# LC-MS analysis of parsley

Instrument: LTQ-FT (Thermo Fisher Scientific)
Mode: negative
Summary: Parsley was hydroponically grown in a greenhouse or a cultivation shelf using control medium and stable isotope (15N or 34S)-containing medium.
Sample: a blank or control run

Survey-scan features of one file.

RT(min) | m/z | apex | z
0.34 | 552.7535 | 8.8e2 | -
0.42 | 1381.8431 | 7.2e2 | -
0.64 | 690.9466 | 1.0e3 | -
0.68 | 690.9119 | 7.1e2 | -
0.89 | 690.9253 | 1.0e3 | -
0.93 | 614.1600 | 1.1e3 | -
0.93 | 1381.8229 | 7.0e2 | -
1.11 | 614.1685 | 1.0e3 | -
1.23 | 690.9345 | 9.4e2 | -
1.36 | 552.7750 | 7.1e2 | -
1.40 | 614.1965 | 7.7e2 | -
1.45 | 690.9581 | 1.1e3 | -
1.45 | 789.6627 | 7.1e2 | -
1.49 | 614.1849 | 1.1e3 | -
1.49 | 552.7669 | 9.0e2 | -
1.49 | 1381.8726 | 8.1e2 | -
1.66 | 690.9486 | 9.1e2 | -
1.91 | 614.1572 | 1.1e3 | -
1.91 | 690.9221 | 1.0e3 | -
1.91 | 552.7366 | 9.5e2 | -
1.91 | 1381.8094 | 7.0e2 | -
1.91 | 789.6184 | 6.9e2 | -
1.95 | 614.1490 | 1.1e3 | -
1.99 | 614.1375 | 1.1e3 | -
1.99 | 552.7237 | 7.9e2 | -
2.07 | 552.7422 | 9.2e2 | -
2.07 | 789.6261 | 7.5e2 | -
2.20 | 1381.8176 | 7.2e2 | -
2.25 | 552.7638 | 9.0e2 | -
2.42 | 614.1689 | 9.3e2 | -
2.47 | 1105.5225 | 7.6e2 | -
2.54 | 552.7735 | 8.1e2 | -
2.54 | 1381.8810 | 7.4e2 | -
2.71 | 690.9406 | 8.4e2 | -
2.75 | 1381.8559 | 7.1e2 | -
3.06 | 614.1790 | 1.1e3 | -
3.39 | 614.1655 | 9.7e2 | -
3.53 | 614.1564 | 1.1e3 | -
3.53 | 690.9243 | 1.1e3 | -
3.53 | 552.7418 | 9.0e2 | -
3.53 | 1381.8149 | 7.5e2 | -
3.65 | 614.1736 | 9.3e2 | -
3.88 | 552.7353 | 7.2e2 | -
3.88 | 789.6132 | 6.8e2 | -
3.92 | 614.1498 | 1.0e3 | -
3.92 | 690.9158 | 8.7e2 | -
3.92 | 552.7414 | 7.7e2 | -
4.04 | 614.1912 | 9.7e2 | -
4.34 | 614.1597 | 9.6e2 | -
4.34 | 552.7500 | 8.2e2 | -
4.34 | 789.6276 | 6.8e2 | -
4.38 | 552.7419 | 7.4e2 | -
4.68 | 552.7704 | 8.0e2 | -
4.72 | 690.9571 | 1.0e3 | -
4.85 | 789.6445 | 1.1e3 | -
5.08 | 190.9283 | 2.3e3 | -
5.08 | 340.8354 | 1.9e3 | -
5.08 | 453.7860 | 1.4e3 | -
5.08 | 609.1462 | 1.1e3 | -
5.08 | 484.7896 | 1.0e3 | -
5.08 | 338.8592 | 8.6e2 | -
5.08 | 146.9382 | 8.4e2 | -
5.13 | 190.9279 | 1.0e3 | -
5.13 | 614.1983 | 1.0e3 | -
5.13 | 690.9747 | 1.0e3 | -
5.13 | 552.7817 | 1.0e3 | -
5.13 | 1381.9147 | 7.8e2 | -
5.19 | 614.2066 | 1.3e3 | -
5.25 | 660.7084 | 2.1e3 | -
5.31 | 690.9512 | 1.1e3 | -
5.48 | 614.1682 | 1.3e3 | -
5.61 | 614.1775 | 1.4e3 | -
5.61 | 690.9426 | 1.2e3 | -
5.61 | 1381.8537 | 8.4e2 | -
5.61 | 1105.4894 | 8.1e2 | -
5.64 | 190.9280 | 2.0e3 | -
5.70 | 552.7450 | 9.4e2 | -
5.76 | 614.1580 | 8.2e2 | -
5.82 | 498.7837 | 1.3e3 | -
5.82 | 614.1471 | 1.1e3 | -
5.82 | 552.7346 | 8.5e2 | -
5.82 | 789.6120 | 7.3e2 | -
5.97 | 614.1646 | 1.4e3 | -
5.97 | 552.7516 | 1.0e3 | -
5.97 | 1105.4697 | 9.2e2 | -
5.97 | 789.6334 | 8.5e2 | -
6.15 | 285.9084 | 1.5e3 | -
6.15 | 552.7694 | 1.0e3 | -
6.15 | 789.6586 | 8.1e2 | -
6.15 | 1105.5156 | 7.0e2 | -
6.46 | 614.1950 | 1.3e3 | -
6.46 | 690.9676 | 1.2e3 | -
6.46 | 552.7777 | 9.5e2 | -
6.57 | 1105.4921 | 9.3e2 | -
6.57 | 281.9499 | 7.7e2 | -
6.61 | 190.9281 | 1.4e3 | -
6.61 | 614.1777 | 1.4e3 | -
6.70 | 614.1540 | 1.4e3 | -
6.70 | 690.9306 | 1.3e3 | -
6.70 | 1105.4739 | 8.9e2 | -
